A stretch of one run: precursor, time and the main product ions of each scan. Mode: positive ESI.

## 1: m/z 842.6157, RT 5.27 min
m/z 451.3213 I 2 / m/z 450.3202 I 9 / m/z 433.3129 I 4
m/z 432.3084 I 16 / m/z 416.3047 I 5 / m/z 415.3024 I 27
m/z 414.2986 I 100 / m/z 340.2716 I 3 / m/z 339.2666 I 12
m/z 321.2589 I 4 / m/z 215.1796 I 2

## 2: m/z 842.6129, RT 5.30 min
m/z 451.3210 I 4 / m/z 450.3235 I 11 / m/z 449.3234 I 4
m/z 433.3145 I 6 / m/z 432.3088 I 18 / m/z 416.3062 I 7
m/z 415.3027 I 33 / m/z 414.2985 I 100 / m/z 414.1695 I 2
m/z 340.2716 I 3 / m/z 339.2644 I 11 / m/z 321.2569 I 4
m/z 289.2150 I 3 / m/z 271.2019 I 3 / m/z 158.0790 I 2

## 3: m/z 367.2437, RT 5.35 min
m/z 367.2457 I 100 / m/z 365.3076 I 7 / m/z 365.2240 I 31
m/z 365.1310 I 16 / m/z 308.9836 I 5 / m/z 305.2207 I 6
m/z 263.1731 I 6 / m/z 235.1838 I 8 / m/z 234.1534 I 6
m/z 209.1210 I 17 / m/z 207.1083 I 5 / m/z 201.1652 I 8
m/z 189.1263 I 6 / m/z 184.0675 I 13 / m/z 173.1057 I 7
m/z 159.1162 I 10 / m/z 145.0976 I 6 / m/z 139.0373 I 5

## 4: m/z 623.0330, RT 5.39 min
m/z 623.0319 I 87 / m/z 558.0169 I 32 / m/z 541.0097 I 14
m/z 540.0067 I 100 / m/z 478.9890 I 5 / m/z 477.9879 I 45
m/z 475.9904 I 21 / m/z 457.9857 I 9 / m/z 455.9885 I 22
m/z 415.9758 I 15 / m/z 413.9793 I 13 / m/z 395.9684 I 6
m/z 393.9714 I 30 / m/z 353.9579 I 6 / m/z 351.9531 I 9
m/z 331.9546 I 12 / m/z 289.9383 I 7 / m/z 269.9397 I 6

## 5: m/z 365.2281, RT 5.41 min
m/z 365.2250 I 100 / m/z 250.1171 I 19 / m/z 219.1723 I 17
m/z 211.1437 I 25 / m/z 209.1314 I 26 / m/z 209.0792 I 17
m/z 195.1134 I 22 / m/z 195.0894 I 19 / m/z 189.1647 I 16
m/z 184.0747 I 22 / m/z 171.1159 I 29 / m/z 151.0758 I 16
m/z 145.0944 I 18 / m/z 143.0825 I 32 / m/z 135.1117 I 17
m/z 125.0001 I 20 / m/z 121.1031 I 20 / m/z 121.0565 I 16

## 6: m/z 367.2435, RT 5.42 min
m/z 367.2436 I 100 / m/z 365.2891 I 5 / m/z 365.2334 I 10
m/z 365.1948 I 4 / m/z 310.2776 I 3 / m/z 227.1807 I 3
m/z 195.1037 I 3 / m/z 184.0760 I 6 / m/z 184.0495 I 3
m/z 181.1268 I 4 / m/z 173.1321 I 3 / m/z 169.0986 I 5
m/z 159.1214 I 4 / m/z 145.1048 I 5 / m/z 143.0899 I 5
m/z 125.0023 I 5 / m/z 104.1071 I 4 / m/z 104.0625 I 3

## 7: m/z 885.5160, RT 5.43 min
m/z 471.3069 I 11 / m/z 439.2008 I 5 / m/z 438.1951 I 22
m/z 437.1921 I 100 / m/z 367.2433 I 3

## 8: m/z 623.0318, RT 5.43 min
m/z 623.0326 I 88 / m/z 558.0186 I 32 / m/z 541.0150 I 13
m/z 540.0053 I 100 / m/z 477.9869 I 41 / m/z 475.9923 I 24
m/z 457.9854 I 8 / m/z 455.9861 I 23 / m/z 415.9729 I 12
m/z 413.9786 I 15 / m/z 393.9711 I 19 / m/z 373.9657 I 6
m/z 353.9575 I 6 / m/z 351.9612 I 8 / m/z 331.9520 I 10
m/z 309.9501 I 6 / m/z 289.9453 I 7 / m/z 287.9492 I 7

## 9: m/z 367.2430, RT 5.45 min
m/z 367.2458 I 39 / m/z 365.2256 I 41 / m/z 365.1573 I 13
m/z 365.1295 I 14 / m/z 311.2823 I 13 / m/z 310.2751 I 100
m/z 278.2507 I 16 / m/z 204.1765 I 8 / m/z 194.1128 I 6
m/z 184.0705 I 13 / m/z 173.1295 I 9 / m/z 171.1179 I 8
m/z 163.1450 I 8 / m/z 159.0707 I 8 / m/z 147.1175 I 8
m/z 145.0989 I 12 / m/z 138.1025 I 7 / m/z 109.1020 I 7

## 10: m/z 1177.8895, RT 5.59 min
m/z 376.2923 I 4 / m/z 375.2870 I 13 / m/z 359.2838 I 3
m/z 358.2801 I 25 / m/z 357.2766 I 100 / m/z 339.2648 I 3

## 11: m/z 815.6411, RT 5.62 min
m/z 422.2364 I 8 / m/z 421.2299 I 37 / m/z 388.2944 I 14
m/z 387.3167 I 38 / m/z 387.2870 I 61 / m/z 381.2580 I 4
m/z 371.2868 I 5 / m/z 370.3146 I 18 / m/z 370.2798 I 29
m/z 369.2787 I 100 / m/z 358.2757 I 6 / m/z 357.2745 I 19
m/z 351.3050 I 11 / m/z 337.2509 I 12 / m/z 321.1417 I 4
m/z 253.1921 I 6 / m/z 241.1930 I 5 / m/z 184.0720 I 7

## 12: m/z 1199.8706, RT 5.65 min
m/z 809.5793 I 4 / m/z 808.5777 I 15 / m/z 807.5734 I 27
m/z 434.2940 I 4 / m/z 433.2905 I 14 / m/z 417.2863 I 4
m/z 416.2831 I 26 / m/z 415.2797 I 100

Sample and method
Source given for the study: animalia
Acquired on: maXis
Preparation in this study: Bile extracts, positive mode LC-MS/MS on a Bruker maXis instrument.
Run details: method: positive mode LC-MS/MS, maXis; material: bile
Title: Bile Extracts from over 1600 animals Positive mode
